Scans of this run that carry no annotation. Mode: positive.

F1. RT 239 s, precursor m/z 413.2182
<Mz>413.2162 203.0274 222.1558 207.1525 139.0829 394.2640 233.1510 331.2733 193.0796 379.2598</Mz>
<intensity>100.00 65.48 63.62 60.01 59.08 55.47 54.54 51.81 50.93 50.93</intensity>

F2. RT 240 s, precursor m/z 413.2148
<Mz>413.2137 261.2384 327.0680 197.0855 245.1304 411.2791 226.1710 184.0581 251.1616 409.2014</Mz>
<intensity>100.00 30.83 24.51 24.11 23.72 22.92 22.53 21.34 21.34 21.34</intensity>

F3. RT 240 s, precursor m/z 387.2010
<Mz>167.0682 185.1277 269.1144 181.0552 357.1267 367.0868 110.1388 213.1293 125.0581 334.2180</Mz>
<intensity>100.00 62.84 58.40 54.88 53.08 52.20 51.32 51.32 50.44 49.56</intensity>

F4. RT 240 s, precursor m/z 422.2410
<Mz>227.1262 169.1069 328.1331 353.0697 172.1425 125.1004 405.2020 189.0186 145.0634 249.0740</Mz>
<intensity>100.00 77.31 76.15 75.00 72.75 71.59 69.34 68.19 67.09 67.09</intensity>

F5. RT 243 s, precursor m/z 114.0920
<Mz>114.0924 113.0579 114.1640</Mz>
<intensity>100.00 19.36 5.07</intensity>

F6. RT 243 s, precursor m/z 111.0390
<Mz>99.0137 87.0027 88.0226 96.0090 95.9252</Mz>
<intensity>100.00 50.68 45.26 30.40 4.05</intensity>

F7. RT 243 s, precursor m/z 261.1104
<Mz>261.1123 157.0876 240.1048 217.1384 245.0649 151.1134 156.9979 227.1586 207.1354 167.1016</Mz>
<intensity>100.00 66.41 50.00 49.22 46.09 41.41 39.06 38.28 34.38 31.25</intensity>

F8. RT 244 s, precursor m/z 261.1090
<Mz>261.1123 225.1495 125.0943 197.1197 216.0265 180.0267 214.1549 227.1346 193.1183 200.9958</Mz>
<intensity>100.00 22.08 16.02 14.50 14.50 13.64 12.77 12.77 12.55 12.55</intensity>

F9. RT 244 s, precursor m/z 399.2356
<Mz>399.2375 363.0755 161.1008 229.0831 243.1237 379.2443 265.1406 263.1632 361.0480 217.1355</Mz>
<intensity>100.00 55.76 50.83 49.17 48.36 47.53 45.90 44.26 44.26 41.80</intensity>

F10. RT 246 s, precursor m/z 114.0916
<Mz>114.0914 111.5158</Mz>
<intensity>100.00 21.24</intensity>

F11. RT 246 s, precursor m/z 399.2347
<Mz>399.2384 217.1603 199.1288 361.2671 394.9313 363.2270 381.2212 140.0646 226.0901 354.1685</Mz>
<intensity>100.00 45.80 35.52 32.25 31.79 30.37 29.44 28.98 28.98 28.03</intensity>

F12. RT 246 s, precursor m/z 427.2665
<Mz>427.2645 395.2514 99.0480 407.2393 95.0840 265.1455 327.2188 394.7220 381.2290 168.1181</Mz>
<intensity>100.00 63.38 61.43 52.29 50.34 48.36 47.71 42.48 41.82 41.19</intensity>

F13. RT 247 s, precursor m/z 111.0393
<Mz>88.0235 79.0164 99.0139 97.0265 98.0199 87.0053 95.0297 99.9761</Mz>
<intensity>100.00 68.31 55.27 51.22 45.53 37.40 14.64 12.19</intensity>

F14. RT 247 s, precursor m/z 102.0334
<Mz>79.0151 88.0236 91.0291 100.0258 97.0282 97.1323</Mz>
<intensity>100.00 77.78 64.79 47.22 40.75 20.37</intensity>

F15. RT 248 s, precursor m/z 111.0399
<Mz>99.0131 91.0245 97.0285</Mz>
<intensity>100.00 86.87 81.59</intensity>

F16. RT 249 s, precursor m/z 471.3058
<Mz>261.1088 202.1021 283.1460 246.1459 194.1279 211.1429 324.2231 303.2157 435.2348 223.1436</Mz>
<intensity>100.00 92.33 87.20 85.87 83.33 80.73 80.73 78.20 78.20 76.93</intensity>

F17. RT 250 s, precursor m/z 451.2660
<Mz>451.2668 244.8410 432.2706 155.0685 209.0740 449.2173 307.1576 389.1808 143.1042 413.2545</Mz>
<intensity>100.00 39.58 38.50 36.89 34.77 34.77 34.23 34.23 33.69 33.15</intensity>

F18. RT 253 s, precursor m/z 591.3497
<Mz>278.1895 279.1906 291.2758 233.1305 133.0864 358.1383 231.1462 575.2932 459.2729 177.0864</Mz>
<intensity>100.00 38.33 25.90 24.08 23.35 22.27 21.53 21.53 21.17 20.80</intensity>

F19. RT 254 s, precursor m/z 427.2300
<Mz>427.2306 231.1071 298.0633 411.2193 387.2582 166.0909 93.0674 413.2091 425.2435 125.0939</Mz>
<intensity>100.00 21.72 21.72 21.72 21.41 21.11 19.26 18.96 18.96 18.35</intensity>

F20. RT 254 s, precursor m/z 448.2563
<Mz>227.1279 125.0961 413.2187 251.1179 187.1018 305.1371 232.0509 284.6841 167.1104 150.0647</Mz>
<intensity>100.00 50.00 43.85 42.11 40.80 32.45 31.57 31.15 29.83 28.52</intensity>

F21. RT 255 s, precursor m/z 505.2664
<Mz>267.1552 261.1141 245.1401 405.2386 406.1716 265.1446 223.1351 111.1176 306.1798 351.0895</Mz>
<intensity>100.00 95.21 68.26 60.30 54.79 52.39 51.61 48.41 47.61 45.24</intensity>

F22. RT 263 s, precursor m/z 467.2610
<Mz>465.2894 143.0045 190.0916 317.2172 247.0828 99.0450 467.2671 139.1112 165.0752 191.1236</Mz>
<intensity>100.00 70.85 57.52 57.52 55.81 54.15 54.15 51.66 50.00 49.17</intensity>

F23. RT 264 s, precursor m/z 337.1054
<Mz>337.1096 207.1242 306.1866 161.0946 225.1469 136.0752 233.1362 316.0959 319.1570 295.0778</Mz>
<intensity>100.00 40.99 40.43 39.36 39.36 38.79 38.79 36.62 34.42 32.25</intensity>

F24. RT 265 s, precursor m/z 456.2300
<Mz>456.2301 211.0921 267.1218 239.1251 227.1288 393.7948 99.0461 246.1400 413.2006 189.1134</Mz>
<intensity>100.00 53.99 43.85 38.22 18.17 17.38 16.57 16.57 16.57 16.04</intensity>

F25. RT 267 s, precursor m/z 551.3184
<Mz>551.3196 519.0040 549.3072 480.0108 97.0658 519.3256 341.0856 534.3510 179.0680 549.3436</Mz>
<intensity>100.00 43.75 43.19 40.33 39.21 38.65 36.35 36.35 34.67 34.67</intensity>

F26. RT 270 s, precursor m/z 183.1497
<Mz>183.1516 176.9964 126.0406 165.1493 140.0013 162.0042 119.0866 138.1235 97.9708 156.1368</Mz>
<intensity>100.00 62.90 59.68 49.19 46.78 41.94 39.51 39.51 38.73 37.10</intensity>

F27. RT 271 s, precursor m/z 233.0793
<Mz>233.0808 213.1150 217.1055 185.1035 211.0133 211.1115 210.9613 215.0872 189.1527</Mz>
<intensity>100.00 55.03 55.03 51.37 43.12 43.12 41.28 40.36 22.94</intensity>

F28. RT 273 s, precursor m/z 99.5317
<Mz>99.5286 88.0264 94.8265 90.5241 87.0017</Mz>
<intensity>100.00 64.01 54.39 44.82 24.79</intensity>

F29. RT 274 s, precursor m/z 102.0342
<Mz>88.0264 90.5227 97.0286 99.5295</Mz>
<intensity>100.00 42.36 37.50 33.33</intensity>

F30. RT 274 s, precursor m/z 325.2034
<Mz>107.0852 316.1701 99.0461 153.0907 197.2260 245.1897 252.0732 167.1080 273.1868 291.1943</Mz>
<intensity>100.00 63.33 59.65 59.65 55.98 55.06 54.14 52.30 52.30 49.54</intensity>

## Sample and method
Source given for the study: Homo sapiens
MS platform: maXis
Preparation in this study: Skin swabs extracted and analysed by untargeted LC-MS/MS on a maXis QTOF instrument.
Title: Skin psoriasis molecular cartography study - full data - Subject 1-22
